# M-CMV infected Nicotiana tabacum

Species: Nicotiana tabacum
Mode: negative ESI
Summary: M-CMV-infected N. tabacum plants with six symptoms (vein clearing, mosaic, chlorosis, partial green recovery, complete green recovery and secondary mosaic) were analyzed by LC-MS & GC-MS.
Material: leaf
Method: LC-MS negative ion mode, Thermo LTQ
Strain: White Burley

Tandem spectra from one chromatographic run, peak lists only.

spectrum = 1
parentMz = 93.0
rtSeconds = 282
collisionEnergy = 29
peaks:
91.9 6
92.8 100

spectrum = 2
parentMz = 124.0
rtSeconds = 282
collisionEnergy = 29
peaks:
59.8 8
61.7 100
79.7 77
90.7 5
91.8 5
92.7 6
103.8 6
104.8 25
105.9 2
123.8 54

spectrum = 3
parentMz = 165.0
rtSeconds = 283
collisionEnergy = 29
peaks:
73.7 25
74.9 19
101.8 22
120.9 35
133.0 33
136.0 40
136.9 100
146.9 81
148.9 53
165.1 38

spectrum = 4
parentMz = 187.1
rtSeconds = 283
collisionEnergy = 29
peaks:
123.9 1
124.9 2
141.0 100
141.9 9
147.2 1
166.1 1
166.8 2
168.2 2
169.0 4
187.0 41

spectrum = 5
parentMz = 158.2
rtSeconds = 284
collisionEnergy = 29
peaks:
111.9 1
113.0 1
114.6 2
129.0 1
139.0 1
158.0 100

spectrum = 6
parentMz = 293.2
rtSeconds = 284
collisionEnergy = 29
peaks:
221.1 37
235.9 100
237.0 1

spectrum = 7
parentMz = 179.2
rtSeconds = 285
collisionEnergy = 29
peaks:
86.8 5
88.6 25
106.6 4
112.9 9
118.7 21
130.9 10
142.8 42
149.0 10
158.9 7
160.9 100

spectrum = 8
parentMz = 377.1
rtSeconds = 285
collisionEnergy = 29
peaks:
293.1 100
315.0 32
358.7 4
360.2 1

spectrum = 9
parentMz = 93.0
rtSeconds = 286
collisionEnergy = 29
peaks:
60.9 1
92.9 100

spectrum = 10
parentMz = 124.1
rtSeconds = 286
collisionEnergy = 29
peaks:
59.9 4
61.6 94
78.5 4
79.6 68
80.8 3
90.8 5
91.8 7
104.0 5
104.9 26
123.9 100

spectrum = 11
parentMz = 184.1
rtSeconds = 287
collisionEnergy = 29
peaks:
88.8 45
131.9 16
133.0 20
139.0 24
140.1 14
145.9 26
146.9 20
155.0 16
164.9 65
166.0 100

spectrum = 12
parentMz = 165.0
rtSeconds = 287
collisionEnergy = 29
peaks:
73.6 32
74.8 25
92.8 28
120.8 28
133.0 27
135.8 27
136.9 100
146.9 85
148.9 70
165.0 41

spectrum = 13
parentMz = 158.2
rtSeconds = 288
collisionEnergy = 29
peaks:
111.9 1
112.9 1
114.1 1
114.8 3
128.9 1
158.1 100

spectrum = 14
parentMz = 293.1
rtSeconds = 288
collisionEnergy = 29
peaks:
193.1 28
194.0 2
221.1 37
235.9 100
237.0 2
249.2 24
250.2 2
275.2 1

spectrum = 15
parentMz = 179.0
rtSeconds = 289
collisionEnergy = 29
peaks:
86.7 9
88.7 36
106.7 8
112.8 7
118.7 30
130.9 14
142.9 52
148.7 9
158.9 6
160.9 100

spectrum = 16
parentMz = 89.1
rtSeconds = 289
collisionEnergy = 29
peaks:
87.9 14
88.8 100

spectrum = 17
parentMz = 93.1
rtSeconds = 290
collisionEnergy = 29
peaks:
62.0 1
75.0 1
92.8 100

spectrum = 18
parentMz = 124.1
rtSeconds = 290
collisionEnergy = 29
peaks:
61.8 100
78.6 8
79.7 71
80.9 3
90.7 14
91.8 4
97.0 5
103.6 8
104.9 27
123.9 84

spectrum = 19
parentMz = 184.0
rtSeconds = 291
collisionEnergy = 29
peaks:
88.7 71
91.7 18
120.9 17
138.9 46
139.9 25
140.9 34
146.9 29
154.1 19
165.0 64
165.8 100

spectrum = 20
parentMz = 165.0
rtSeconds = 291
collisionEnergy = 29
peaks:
73.7 31
74.9 30
92.9 25
120.9 30
132.9 38
136.3 49
136.9 81
146.9 93
148.8 100
165.1 40

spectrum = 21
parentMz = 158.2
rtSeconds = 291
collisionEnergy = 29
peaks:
112.0 1
112.9 1
114.9 2
139.0 1
140.0 1
158.0 100

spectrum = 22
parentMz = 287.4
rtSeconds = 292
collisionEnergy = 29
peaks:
171.0 12
241.2 4
243.0 4
251.0 11
267.2 16
268.3 6
269.2 100
270.2 19
283.2 11
285.1 17

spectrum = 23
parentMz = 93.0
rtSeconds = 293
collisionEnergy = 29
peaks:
59.9 1
92.8 100

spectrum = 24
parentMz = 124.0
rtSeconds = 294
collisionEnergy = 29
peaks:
59.7 7
61.7 100
78.7 13
79.7 69
90.7 15
91.8 4
103.9 12
104.9 16
106.0 4
123.8 75

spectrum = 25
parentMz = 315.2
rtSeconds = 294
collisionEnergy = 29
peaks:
171.1 19
172.3 15
252.4 10
268.2 13
271.1 20
294.3 17
295.6 24
296.4 100
297.3 28
315.1 9

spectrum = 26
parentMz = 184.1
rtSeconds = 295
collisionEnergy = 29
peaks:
88.7 58
90.8 19
120.9 25
123.8 25
139.0 21
140.0 27
145.9 29
146.9 29
164.8 56
165.8 100

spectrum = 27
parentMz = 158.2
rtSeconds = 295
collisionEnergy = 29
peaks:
97.0 1
112.9 1
114.7 2
128.9 1
138.9 1
141.0 1
158.0 100

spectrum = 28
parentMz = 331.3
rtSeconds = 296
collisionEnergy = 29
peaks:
171.0 11
172.0 2
201.1 12
277.1 5
295.2 6
296.2 2
311.2 7
313.1 100
314.3 20
331.3 10

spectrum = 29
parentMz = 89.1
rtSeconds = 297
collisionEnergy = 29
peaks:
58.9 1
88.8 100

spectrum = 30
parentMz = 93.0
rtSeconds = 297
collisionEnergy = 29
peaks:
91.9 5
92.9 100

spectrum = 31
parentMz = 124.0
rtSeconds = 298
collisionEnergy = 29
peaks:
61.6 100
79.6 80
90.7 14
91.8 4
96.8 4
104.2 11
104.9 18
105.9 5
107.6 4
123.7 71

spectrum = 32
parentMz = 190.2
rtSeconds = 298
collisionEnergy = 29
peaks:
189.4 13
190.1 100

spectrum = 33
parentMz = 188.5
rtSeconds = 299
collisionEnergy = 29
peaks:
100.9 1
125.1 1
126.0 1
141.1 1
144.1 1
145.0 1
163.1 1
169.2 2
171.1 1
188.3 100

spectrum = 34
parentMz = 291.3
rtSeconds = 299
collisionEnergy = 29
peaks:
165.0 31
166.1 4
247.2 31
248.3 6
273.1 100
274.2 18

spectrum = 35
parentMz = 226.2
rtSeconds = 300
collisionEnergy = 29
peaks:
178.9 4
180.4 4
181.2 13
182.1 3
183.1 2
198.1 28
199.0 3
208.1 100
209.1 100
210.1 14

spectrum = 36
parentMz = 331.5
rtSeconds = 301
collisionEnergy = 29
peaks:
157.0 8
171.0 7
187.1 8
277.3 3
295.2 6
311.3 7
312.7 16
313.3 100
314.3 26
331.4 13

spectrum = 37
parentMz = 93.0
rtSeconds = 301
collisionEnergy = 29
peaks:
91.8 3
92.8 100

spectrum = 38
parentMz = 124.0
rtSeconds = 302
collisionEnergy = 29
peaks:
59.8 9
61.8 95
79.7 93
90.8 24
91.8 5
96.0 2
103.9 13
104.8 17
123.7 100

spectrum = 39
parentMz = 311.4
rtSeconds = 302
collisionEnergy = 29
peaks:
171.0 19
197.1 3
201.0 11
209.1 3
210.2 6
211.2 3
275.1 11
292.4 14
293.2 100
294.2 17

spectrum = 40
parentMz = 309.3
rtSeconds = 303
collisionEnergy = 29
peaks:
166.9 5
187.0 2
209.1 78
210.1 5
247.2 11
264.4 3
265.2 6
266.2 3
291.1 100
292.2 13

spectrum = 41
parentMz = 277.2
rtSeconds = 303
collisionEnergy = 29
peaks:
106.8 12
120.7 21
127.1 47
128.1 6
133.9 90
134.8 33
147.1 10
204.9 21
233.2 100
234.2 18

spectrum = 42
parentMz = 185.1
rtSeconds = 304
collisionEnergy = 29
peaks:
88.9 31
91.9 25
116.0 31
124.9 25
141.0 45
146.9 52
165.1 27
165.9 62
166.9 83
184.9 100

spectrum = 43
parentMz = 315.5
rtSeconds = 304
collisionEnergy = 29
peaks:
157.0 10
183.1 5
199.1 13
279.3 10
295.3 22
296.5 13
297.3 100
298.3 20
311.3 10
313.3 18

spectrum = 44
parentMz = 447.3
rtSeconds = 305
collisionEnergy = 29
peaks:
148.9 8
158.7 4
178.9 3
241.0 2
267.1 2
347.2 9
417.2 20
418.2 6
432.2 4
447.2 100

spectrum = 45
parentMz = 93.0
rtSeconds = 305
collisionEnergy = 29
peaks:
60.9 1
92.8 100

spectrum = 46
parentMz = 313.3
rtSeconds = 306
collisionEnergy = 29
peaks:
155.1 3
157.1 4
171.0 9
185.1 8
201.1 5
267.2 3
277.4 7
294.5 15
295.3 100
296.3 15

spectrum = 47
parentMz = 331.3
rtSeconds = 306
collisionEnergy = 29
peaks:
269.2 3
287.3 2
313.2 100
314.3 26
331.3 31

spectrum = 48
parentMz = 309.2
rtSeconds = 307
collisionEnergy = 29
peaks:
247.2 2
291.2 100
292.2 9

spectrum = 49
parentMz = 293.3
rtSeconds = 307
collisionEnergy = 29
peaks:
171.0 24
185.1 6
186.1 2
195.0 2
197.0 2
231.1 2
236.2 4
249.3 2
275.2 100
276.3 3

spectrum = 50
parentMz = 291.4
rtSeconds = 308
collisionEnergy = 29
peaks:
124.9 8
140.9 8
170.9 10
185.0 100
186.1 9
197.1 10
247.1 80
248.2 13
273.1 71
274.1 16

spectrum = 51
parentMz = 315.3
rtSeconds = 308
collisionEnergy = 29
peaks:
155.1 3
171.0 12
277.4 3
279.3 11
295.3 16
296.4 11
297.3 100
298.3 16
311.2 10
313.3 12

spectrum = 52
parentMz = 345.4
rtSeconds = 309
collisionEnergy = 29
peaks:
313.3 100
314.3 23
316.3 3
326.5 1
327.2 3
331.2 36
332.3 9

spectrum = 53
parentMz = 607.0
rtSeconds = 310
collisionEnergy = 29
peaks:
435.1 4
453.3 2
462.9 4
477.1 4
505.1 6
519.0 18
523.1 100
537.1 74
547.0 18
565.1 37

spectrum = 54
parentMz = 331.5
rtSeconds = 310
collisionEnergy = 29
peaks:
313.2 100
314.2 23
331.3 28

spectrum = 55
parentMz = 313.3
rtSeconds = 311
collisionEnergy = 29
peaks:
140.9 15
156.9 26
170.9 18
187.0 21
267.2 10
277.2 32
293.3 14
294.4 15
295.2 100
296.3 23

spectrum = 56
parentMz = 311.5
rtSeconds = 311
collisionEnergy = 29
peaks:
155.1 35
183.0 100
248.1 10
249.3 12
251.0 13
267.1 19
292.1 54
293.2 66
294.2 12
311.3 7

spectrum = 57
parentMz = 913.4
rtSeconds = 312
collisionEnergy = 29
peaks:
277.2 17
305.1 6
379.1 100
397.2 53
415.2 8
635.3 71
653.4 31
656.6 7
657.3 68
675.3 26

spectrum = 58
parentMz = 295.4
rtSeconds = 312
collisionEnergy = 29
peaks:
170.9 71
172.0 6
179.1 4
185.0 4
186.1 2
195.0 3
251.3 5
277.1 100
278.3 17
295.1 3

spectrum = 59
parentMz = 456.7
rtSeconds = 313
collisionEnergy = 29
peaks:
158.9 38
187.1 40
297.3 57
311.3 60
315.5 43
395.3 100
412.5 42
413.3 49
437.2 100
439.4 77

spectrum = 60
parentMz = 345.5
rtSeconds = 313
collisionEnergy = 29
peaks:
313.3 100
314.3 23
316.3 6
327.2 3
331.3 34
332.3 9
